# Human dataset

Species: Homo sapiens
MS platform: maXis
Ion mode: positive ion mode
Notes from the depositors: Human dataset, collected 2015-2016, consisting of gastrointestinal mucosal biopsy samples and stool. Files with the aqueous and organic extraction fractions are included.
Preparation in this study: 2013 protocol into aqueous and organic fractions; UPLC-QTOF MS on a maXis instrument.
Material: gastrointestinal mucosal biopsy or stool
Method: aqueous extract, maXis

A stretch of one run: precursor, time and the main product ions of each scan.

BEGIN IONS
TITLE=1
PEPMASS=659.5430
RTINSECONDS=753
101.0682 11
136.0672 21
142.8728 10
144.0800 11
161.0620 10
166.1009 15
177.1260 19
185.1724 10
198.1125 12
201.0415 9
209.7702 10
210.1216 12
232.1489 13
233.1467 10
236.8703 10
263.2500 10
277.9835 10
283.1945 11
293.3633 15
317.9320 10
322.2602 11
351.0155 9
364.9040 10
381.3310 10
446.7393 10
459.3220 10
657.4277 10
659.5441 100
END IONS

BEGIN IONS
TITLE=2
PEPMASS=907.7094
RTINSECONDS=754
118.1049 10
129.1095 8
130.0698 8
173.1269 7
180.1461 7
223.1188 9
242.8857 9
284.8220 9
286.2932 9
305.9979 15
309.0339 8
328.1740 8
356.2551 8
372.0073 8
375.1578 11
395.0665 7
406.0587 9
409.9695 7
444.7772 7
446.2541 7
456.6949 8
486.2181 8
558.6387 8
560.2795 8
584.3168 8
590.8652 8
772.5040 8
907.7089 100
END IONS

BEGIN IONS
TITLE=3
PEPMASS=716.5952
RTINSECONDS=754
144.0899 6
166.0960 6
184.0806 27
225.2587 6
252.2787 26
253.2783 7
254.1505 6
264.2794 100
265.2824 27
265.3242 6
266.2910 9
272.1345 5
282.2918 25
283.2910 6
318.1863 5
326.1677 5
371.2217 5
433.3067 6
452.2623 6
506.5182 7
507.5139 11
513.2672 5
518.5131 34
519.5175 10
520.5303 12
536.5236 25
537.5298 8
538.5392 11
END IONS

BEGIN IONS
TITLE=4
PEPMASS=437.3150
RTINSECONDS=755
65.8924 6
95.0955 6
97.1006 6
104.1119 6
106.0742 6
113.0037 57
115.0091 7
125.1421 6
127.9962 11
139.0179 7
141.9654 6
144.9924 6
149.1354 6
169.0313 100
169.0637 6
171.0078 7
172.9993 6
184.9962 12
187.0169 6
192.8770 6
203.1955 8
215.8953 7
229.0461 7
231.0783 6
302.0848 6
320.2036 6
333.8339 6
383.2787 6
END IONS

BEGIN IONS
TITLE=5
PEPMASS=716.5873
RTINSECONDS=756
102.0694 7
109.1030 7
184.0786 23
252.2759 22
253.2856 10
256.2731 11
264.2768 100
265.2784 36
282.2868 21
283.2907 7
300.2995 10
301.3010 12
331.9190 8
380.1291 7
380.9939 8
506.5119 14
507.5056 7
518.5049 18
519.5104 15
520.5336 7
521.5176 9
536.5192 15
537.5209 17
538.5325 22
539.5425 16
556.5454 16
557.5502 16
698.5742 8
END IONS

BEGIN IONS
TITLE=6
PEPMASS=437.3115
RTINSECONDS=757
54.9848 8
71.0406 7
109.0997 7
113.0019 100
137.1407 7
139.0174 9
141.9618 9
143.0031 7
169.0295 83
170.0368 16
172.9923 7
173.0161 7
177.8682 8
179.0047 7
181.0541 13
212.0576 9
223.1020 10
227.0533 8
240.0899 8
242.8431 7
248.0688 7
249.2694 10
283.1341 7
283.8102 8
301.2596 7
310.1638 7
335.1862 10
435.3228 7
END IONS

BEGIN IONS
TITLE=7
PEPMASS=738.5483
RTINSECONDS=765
89.9612 2
144.0815 2
146.0879 1
166.0968 2
171.1065 2
184.0731 42
184.8836 2
185.0755 7
186.0794 2
222.0211 2
280.9620 2
291.2195 2
319.2198 1
323.2563 2
333.1919 2
389.1302 2
390.2564 2
431.7260 2
460.7842 2
485.3084 1
548.7370 2
598.2805 2
604.3588 2
620.6222 1
640.6084 2
701.9828 2
735.5707 4
738.5489 100
END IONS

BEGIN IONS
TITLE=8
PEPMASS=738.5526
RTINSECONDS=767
52.0468 2
71.9437 1
126.0017 1
137.0991 1
184.0750 36
185.0773 7
185.1494 1
191.8849 2
193.1591 1
254.1474 1
264.2728 3
282.2843 2
322.2579 1
354.1963 2
357.2104 2
372.2197 2
381.2943 1
484.3239 2
537.9944 1
538.8569 1
558.4790 2
565.5029 1
571.6885 1
576.4989 2
582.9553 1
735.5706 3
737.0067 1
738.5513 100
END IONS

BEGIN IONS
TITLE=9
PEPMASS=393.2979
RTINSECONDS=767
91.0545 9
126.9692 9
128.9851 12
139.9994 9
141.9617 9
149.0230 100
150.0279 21
150.0553 9
154.9969 8
158.9991 13
167.0339 13
170.9927 10
173.0135 12
185.0358 16
189.0062 16
191.0112 11
191.1120 9
191.1807 8
195.1089 8
199.1024 8
217.0536 9
219.8888 8
231.0994 9
247.2708 8
264.2768 9
313.1659 13
349.2392 9
393.2976 11
END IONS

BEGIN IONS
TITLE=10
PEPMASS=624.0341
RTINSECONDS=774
125.9913 2
287.9470 1
289.9422 2
291.9355 2
309.9502 1
331.9532 3
351.9607 1
371.9691 1
391.9780 1
393.9709 5
395.9663 1
411.9795 1
413.9782 4
415.9739 3
416.9546 1
455.9875 4
457.9853 1
475.9936 4
477.9884 8
540.0068 17
541.0083 2
558.0153 5
622.0311 100
624.0370 3
END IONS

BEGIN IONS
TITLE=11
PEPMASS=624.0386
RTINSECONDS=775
269.9378 1
289.9464 2
290.9301 1
331.9559 2
351.9639 2
393.9751 4
413.9781 1
415.9762 4
455.9947 3
475.9993 3
477.9948 6
540.0112 14
541.0146 2
558.0223 4
622.0363 100
624.0391 2
END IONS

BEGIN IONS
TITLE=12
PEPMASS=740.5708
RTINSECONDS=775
107.0837 4
110.0620 3
135.9431 3
146.9855 3
184.0761 24
184.1169 5
186.0775 5
232.0473 3
250.2459 3
251.0589 4
264.2685 6
307.2235 3
381.7621 3
414.2255 3
450.3010 3
484.3195 3
502.4124 4
529.7025 4
597.4855 4
598.4893 6
599.5036 4
600.5131 4
649.4746 5
696.4756 3
697.4360 4
734.6723 4
738.5529 16
740.5708 100
END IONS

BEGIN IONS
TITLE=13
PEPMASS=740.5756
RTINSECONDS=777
121.1040 4
133.1059 3
175.1448 3
184.0770 33
188.1087 4
200.0679 4
232.0574 3
257.1857 3
262.2568 3
264.2702 4
285.2979 3
313.2843 3
314.2863 4
324.0125 4
381.0132 4
416.2246 3
469.1886 4
502.9371 3
539.3524 4
541.2838 3
550.3068 3
560.5052 5
597.4946 7
598.5187 3
599.5040 10
682.4998 3
738.5552 22
740.5753 100
END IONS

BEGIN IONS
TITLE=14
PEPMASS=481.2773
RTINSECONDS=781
68.8835 13
93.0688 9
109.1002 12
112.9983 12
137.1315 10
172.1275 12
174.0418 11
175.0292 11
177.1578 9
184.8904 11
199.1858 11
200.9937 11
227.0728 9
236.2317 20
252.2643 10
264.2674 14
270.2209 9
282.2715 17
284.2762 12
315.8929 11
343.1222 10
352.7174 12
369.3278 21
423.3930 10
441.7353 10
443.2448 11
451.2486 12
481.2775 100
END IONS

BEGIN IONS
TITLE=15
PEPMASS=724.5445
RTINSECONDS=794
105.0716 17
121.1072 14
129.0591 23
133.0928 11
133.1058 17
135.1236 21
141.0715 10
145.1031 15
159.1204 29
171.1186 17
203.1852 13
224.1463 11
266.2888 13
267.2885 14
269.2550 12
279.2764 19
280.2728 15
330.2924 12
337.2832 41
338.2798 17
359.2647 31
361.2819 100
362.2830 31
364.2697 73
365.2799 17
583.5203 28
584.5339 12
585.5362 12
END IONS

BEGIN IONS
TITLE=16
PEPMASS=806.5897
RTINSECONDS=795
74.9054 1
121.0175 1
122.1090 1
125.0039 2
137.1414 1
146.9861 25
166.0727 2
184.0774 100
185.0811 7
186.0811 2
188.1077 1
373.0292 1
520.3539 1
524.3143 1
526.3442 2
599.5192 8
600.5183 2
603.5466 2
621.5001 17
622.5076 5
623.5056 3
745.4943 9
745.6135 2
746.4982 6
747.5628 1
749.5278 2
804.5720 16
806.5941 8
END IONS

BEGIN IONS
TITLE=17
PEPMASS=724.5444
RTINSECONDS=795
114.9529 12
120.9716 13
145.1052 19
147.1216 13
161.1024 13
164.1188 11
184.0799 14
184.2212 14
185.1353 13
203.1842 27
221.1596 12
266.2885 19
279.2767 38
280.2769 12
298.9746 11
330.2829 14
337.2810 47
338.2881 16
338.9066 12
339.2930 22
361.2843 100
362.2874 19
364.2665 37
365.2697 19
468.9301 12
583.5209 22
585.5394 17
586.5386 11
END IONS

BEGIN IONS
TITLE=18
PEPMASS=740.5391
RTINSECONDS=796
95.0844 11
109.1039 14
113.0999 12
124.9990 9
133.1045 10
163.0992 9
179.1333 9
184.0778 94
184.8909 9
187.1166 9
199.1626 9
201.1649 9
203.1852 14
219.1423 9
239.2417 12
249.1985 9
269.2274 11
313.2808 49
330.2868 11
361.2805 12
375.8255 9
546.5392 9
599.5168 100
600.5217 47
600.6364 9
601.5320 66
602.5321 11
602.5773 13
END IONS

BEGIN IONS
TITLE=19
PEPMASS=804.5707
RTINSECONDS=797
86.8811 3
100.0822 2
111.0816 3
119.0921 3
125.0081 3
146.9853 46
163.1525 3
184.0531 3
184.0783 100
185.0823 4
185.1611 3
186.2040 2
216.1597 2
245.2361 3
463.1837 3
465.2350 3
599.5176 6
600.0661 2
600.5181 7
621.4996 20
621.5947 3
622.5023 14
623.5060 2
745.4974 12
746.4885 9
747.5007 5
749.5197 2
804.5668 39
END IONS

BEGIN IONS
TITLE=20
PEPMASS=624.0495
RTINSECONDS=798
125.9931 1
269.9445 1
289.9498 2
292.9257 1
331.9609 2
351.9695 1
353.9625 1
393.9814 4
413.9888 2
415.9814 3
455.9994 3
457.9970 1
476.0041 4
478.0002 5
479.0033 2
540.0187 13
541.0214 2
558.0295 5
622.0452 100
624.0499 3
END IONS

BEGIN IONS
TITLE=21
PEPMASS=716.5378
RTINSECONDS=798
95.0888 8
109.1052 6
123.1201 5
133.1047 7
137.1356 5
139.1529 3
149.1408 5
154.1423 4
155.0189 4
184.0770 27
185.0826 4
207.1775 4
232.1324 4
239.2404 9
263.2426 10
272.9500 4
283.2858 5
306.2838 5
307.2914 6
308.3043 4
313.2826 6
337.2784 6
442.8722 5
575.5168 100
576.5212 31
577.5256 11
577.6144 5
669.4477 4
END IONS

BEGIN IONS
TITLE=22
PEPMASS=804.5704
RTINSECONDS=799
95.0890 3
124.9998 6
138.8225 3
139.1201 2
145.9856 2
146.9844 22
183.9971 4
184.0781 100
185.0795 8
234.0960 2
293.1394 2
299.0912 2
465.2521 3
507.3326 2
524.3662 3
599.5151 8
600.5291 3
621.4984 24
622.5016 10
623.4956 3
626.5588 2
744.4910 3
745.4940 16
746.5021 6
747.5091 3
759.5010 3
760.3887 2
804.5706 30
END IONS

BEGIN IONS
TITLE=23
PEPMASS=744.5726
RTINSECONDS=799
98.9841 4
109.1016 3
131.0860 2
137.1425 2
149.1310 3
164.0104 3
171.1200 3
184.0772 100
185.0810 4
201.1671 2
213.1744 4
225.0996 3
245.2321 2
261.2650 2
264.2726 3
265.2562 3
266.2895 5
284.3036 2
364.2679 4
385.2827 25
600.5135 3
601.5286 12
602.5386 5
603.5410 2
604.5442 3
605.5677 3
607.5213 3
744.5723 10
END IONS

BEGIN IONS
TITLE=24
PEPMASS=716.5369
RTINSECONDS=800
91.0570 4
95.0889 6
99.0823 3
119.0832 4
121.1058 6
123.1236 11
135.1222 3
149.1349 5
161.1374 4
175.1521 4
184.0789 24
185.0796 4
201.1898 4
216.0701 3
239.2424 9
282.2781 6
306.2828 10
313.2823 6
337.2866 4
338.2913 5
393.2515 4
454.3039 3
519.4747 3
574.9210 5
575.3867 4
575.5157 100
576.5186 31
577.5298 8
END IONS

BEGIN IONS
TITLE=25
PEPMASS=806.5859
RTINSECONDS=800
75.0085 2
95.0889 3
111.0856 2
121.0741 2
125.0023 4
142.9179 2
146.9834 23
175.1591 2
184.0774 100
185.0800 9
186.0816 3
349.3262 2
502.3375 2
599.2960 2
599.5179 3
600.5204 2
621.4975 14
622.5053 8
625.5291 2
745.4995 6
746.4960 4
747.4957 2
749.5201 2
750.5642 2
803.4866 2
804.5712 9
804.6570 2
806.5834 8
END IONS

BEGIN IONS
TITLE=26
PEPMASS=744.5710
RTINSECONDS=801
95.0877 5
111.1212 3
117.0723 3
119.0854 4
121.1033 4
125.0028 5
131.0886 3
147.1189 5
149.1390 5
164.0137 5
169.1047 4
173.1367 4
184.0777 100
185.0809 4
185.1392 4
186.0777 4
229.1626 3
241.1973 3
279.2756 9
354.2870 4
364.2724 11
385.2810 38
388.2790 3
438.3114 6
601.5319 15
602.5339 6
603.5436 6
744.5752 5
END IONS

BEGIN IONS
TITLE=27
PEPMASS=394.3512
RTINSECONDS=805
134.0980 12
135.1017 1
282.2242 1
322.2572 2
323.2636 3
324.2660 1
394.3509 100
END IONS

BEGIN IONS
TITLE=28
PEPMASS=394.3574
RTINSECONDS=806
106.0681 1
134.0999 15
135.1028 2
136.1054 1
282.2276 1
322.2617 2
323.2690 4
324.2726 1
394.3572 100
END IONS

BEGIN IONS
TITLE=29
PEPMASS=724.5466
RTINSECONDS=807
93.0720 4
107.0877 3
119.0889 7
121.1038 8
129.0595 4
131.0886 6
133.1053 9
135.1189 6
149.0975 4
149.1325 4
171.1224 4
197.1208 3
203.1837 15
261.2593 4
266.2918 9
269.2323 8
279.2752 14
287.2436 3
330.2858 4
361.2823 100
362.2861 28
363.2916 5
364.2697 27
365.2710 6
438.3086 3
484.2967 3
583.5206 5
584.5270 4
END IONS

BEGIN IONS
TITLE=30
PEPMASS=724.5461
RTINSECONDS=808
95.0885 5
97.0666 6
105.0730 5
107.0874 6
109.1041 7
119.0890 6
121.1033 6
129.0597 5
131.0882 5
133.1049 6
135.1205 11
147.1202 7
171.1193 4
201.1665 5
203.1850 18
266.2900 16
269.2325 7
279.2748 16
280.2795 4
284.3011 5
330.2865 5
361.2822 100
362.2857 35
364.2708 27
365.2732 6
438.3095 6
583.5212 11
584.5212 6
END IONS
